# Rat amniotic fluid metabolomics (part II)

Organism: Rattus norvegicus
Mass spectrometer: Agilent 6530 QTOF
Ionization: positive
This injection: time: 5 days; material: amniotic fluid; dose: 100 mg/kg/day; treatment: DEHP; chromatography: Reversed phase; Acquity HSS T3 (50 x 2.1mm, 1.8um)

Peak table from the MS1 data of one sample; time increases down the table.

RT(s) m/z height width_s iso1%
1461 958.483 2.0e3 7 75
1462 728.590 2.2e3 3 49
1462 272.945 1.8e3 5 -
1462 379.755 4.3e3 4 43
1462 720.557 4.2e3 5 53
1462 798.532 2.4e3 6 87
1462 823.528 2.2e3 5 72
1462 309.212 1.8e3 4 -
1463 792.549 7.6e3 5 83
1463 742.537 7.5e3 4 47
1463 789.545 5.2e3 5 90
1463 753.588 3.1e3 5 -
1463 538.519 2.0e3 3 -
1463 828.597 5.3e3 4 -
1463 854.565 5.1e3 5 64
1463 860.501 3.9e3 6 53
1463 423.277 1.9e3 3 -
1463 833.553 1.8e3 4 -
1463 385.282 1.8e3 7 -
1463 458.727 1.8e3 4 -
1464 827.607 8.7e3 5 -
1464 422.289 5.8e3 5 69
1464 842.524 4.7e3 5 63
1464 777.545 4.1e3 4 81
1464 407.749 3.4e3 4 65
1464 850.506 2.2e3 5 58
1464 435.775 2.1e3 7 60
1464 408.749 1.9e3 5 -
1464 838.512 7.5e3 5 50
1464 463.742 4.0e3 6 62
1464 337.169 3.6e3 4 -
1464 450.741 2.8e3 6 -
1464 400.760 2.0e3 6 52
1467 336.220 1.8e3 6 -
1467 402.750 4.6e3 4 45
1467 826.612 4.3e3 5 -
1467 711.552 3.5e3 10 59
1467 305.018 2.5e3 25 -
1467 883.772 2.3e3 6 -
1468 898.556 3.3e3 5 55
1468 766.543 3.2e3 5 47
1468 365.755 1.9e3 3 -
1468 692.565 1.8e3 4 -
1468 888.526 2.7e3 6 57
1468 504.348 2.5e3 6 -
1468 304.944 2.4e3 10 -
1468 892.534 1.9e3 5 -
1468 432.758 1.8e3 4 -
1469 714.544 3.0e3 5 35
1470 127.980 5.9e3 3 -
1470 185.109 5.1e3 8 -
1470 214.982 2.2e3 6 -
1470 445.368 4.5e3 5 27
1470 392.764 2.4e3 6 -
1470 468.350 1.9e3 4 -
1470 202.999 1.8e3 4 -
1471 881.747 9.1e3 6 65
1471 144.977 5.2e3 65 -
1471 768.554 5.2e3 11 -
1471 746.569 3.7e3 6 66
1471 515.373 3.6e3 6 39
1471 451.371 2.0e3 4 -
1471 128.983 1.8e3 4 -
1471 127.956 9.3e3 17 -
1471 770.514 8.5e3 5 55
1471 786.542 2.4e3 3 -
1471 926.757 1.9e3 3 -
1472 927.742 8.1e3 16 -
1472 497.396 7.7e3 4 40
1472 286.930 1.8e3 13 -
1472 167.063 5.0e3 4 -
1472 395.229 2.3e3 10 -
1472 719.612 2.2e3 3 -
1472 157.083 1.8e3 8 -
1472 97.968 1.8e3 6 -
1473 309.209 2.4e3 9 -
1473 295.195 2.4e3 14 -
1473 178.951 2.2e3 7 -
1473 170.989 1.9e3 16 -
1473 586.516 1.8e3 6 -
1473 272.948 2.9e3 9 -
1473 290.926 2.3e3 3 -
1473 191.022 1.9e3 26 -
1474 229.947 1.9e3 4 -
1474 127.980 5.7e3 11 -
1474 690.616 2.8e3 7 -
1474 304.260 2.2e3 7 -
1475 812.555 3.2e3 7 72
1475 465.176 2.6e3 3 -
1475 414.780 2.5e3 4 64
1475 821.577 4.6e3 5 -
1475 789.060 2.4e3 4 69
1475 880.648 2.0e3 4 -
1476 427.256 5.1e3 4 42
1476 750.574 4.5e3 2 80
1476 360.325 4.3e3 14 -
1476 851.708 4.0e3 16 61
1476 422.245 3.6e3 3 49
1476 811.555 3.5e3 5 -
1476 721.578 2.7e3 4 76
1476 769.557 2.6e3 11 -
1476 874.553 2.6e3 8 62
1476 747.042 2.5e3 3 -
1476 868.536 2.4e3 4 -
1476 777.065 2.2e3 4 -
1476 828.555 2.0e3 4 -
1476 833.573 1.9e3 3 -
1476 747.533 5.5e3 3 -
1476 907.772 4.9e3 16 61
1476 877.725 4.6e3 15 65
1476 826.608 3.4e3 2 -
1476 810.578 3.1e3 3 -
1476 447.204 2.8e3 4 -
1476 858.570 2.8e3 6 -
1476 406.173 2.8e3 6 -
1476 828.712 2.8e3 10 -
1476 343.196 2.7e3 4 -
1476 709.557 2.5e3 16 53
1476 467.195 2.3e3 6 -
1476 786.043 2.2e3 4 -
1476 762.491 2.0e3 3 -
1476 888.520 2.0e3 9 -
1476 854.728 2.0e3 5 62
1476 748.052 2.0e3 3 -
1476 859.589 1.8e3 3 -
1477 382.241 9.3e3 4 29
1477 766.573 9.2e3 4 62
1477 746.519 6.8e3 4 -
1477 752.595 6.6e3 3 -
1477 402.763 6.6e3 3 60
1477 718.575 5.9e3 6 55
1477 378.766 3.5e3 4 61
1477 117.956 2.8e3 14 -
1477 834.594 2.3e3 10 -
1477 669.559 2.3e3 6 58
1477 211.934 1.8e3 19 -
1477 928.744 5.3e3 16 -
1477 883.766 3.8e3 14 43
1477 407.325 3.7e3 3 -
1477 791.569 2.4e3 4 -
1477 395.249 1.8e3 4 -
1478 406.751 7.2e3 5 66
1478 856.578 3.8e3 11 64
1478 477.393 3.0e3 4 -
1478 415.772 3.0e3 12 -
1478 773.542 2.8e3 13 -
1478 304.263 2.1e3 5 -
1479 818.556 8.4e3 3 -
1479 792.587 5.9e3 6 71
1479 797.549 4.3e3 3 55
1479 309.214 2.0e3 3 -
1479 829.622 9.0e3 5 -
1479 214.983 2.2e3 6 -
1479 783.034 2.2e3 5 45
1480 754.044 4.9e3 5 38
1480 762.531 3.8e3 4 85
1480 423.293 3.6e3 6 -
1480 577.285 2.9e3 5 31
1480 787.543 2.9e3 5 80
1480 788.038 2.7e3 4 37
1480 910.490 2.5e3 6 -
1480 446.729 2.2e3 7 47
1480 416.270 2.2e3 12 48
1480 447.219 1.9e3 5 48
1481 395.750 7.8e3 5 44
1481 836.501 5.7e3 5 59
1481 396.747 4.1e3 6 61
1481 591.265 4.0e3 5 45
1481 438.742 3.1e3 5 48
1481 354.197 3.1e3 6 -
1481 828.477 2.8e3 5 -
1481 764.554 2.8e3 5 44
1481 839.507 2.1e3 4 69
1481 451.741 4.1e3 6 53
1481 886.514 2.5e3 6 52
1481 388.757 1.9e3 6 -
1482 794.571 3.2e3 11 52
1482 615.142 3.5e3 4 -
1482 610.185 3.3e3 4 53
1482 772.546 3.1e3 6 -
1482 616.144 2.3e3 5 -
1482 128.979 2.1e3 25 -
1483 205.988 2.1e3 27 -
1483 880.651 2.4e3 4 -
1483 853.719 2.0e3 7 -
1483 170.991 1.9e3 7 -
1484 807.573 8.1e3 5 -
1484 309.208 2.4e3 9 -
1484 304.943 2.1e3 9 -
1484 290.929 2.0e3 7 -
1484 395.246 4.9e3 4 -
1484 412.271 4.1e3 5 -
1484 772.536 3.9e3 4 -
1485 394.749 8.0e3 4 -
1485 750.545 7.0e3 5 50
1485 272.946 2.6e3 6 -
1485 161.972 2.5e3 14 -
1485 412.767 2.5e3 6 -
1485 127.965 8.9e3 5 -
1485 403.771 7.0e3 4 60
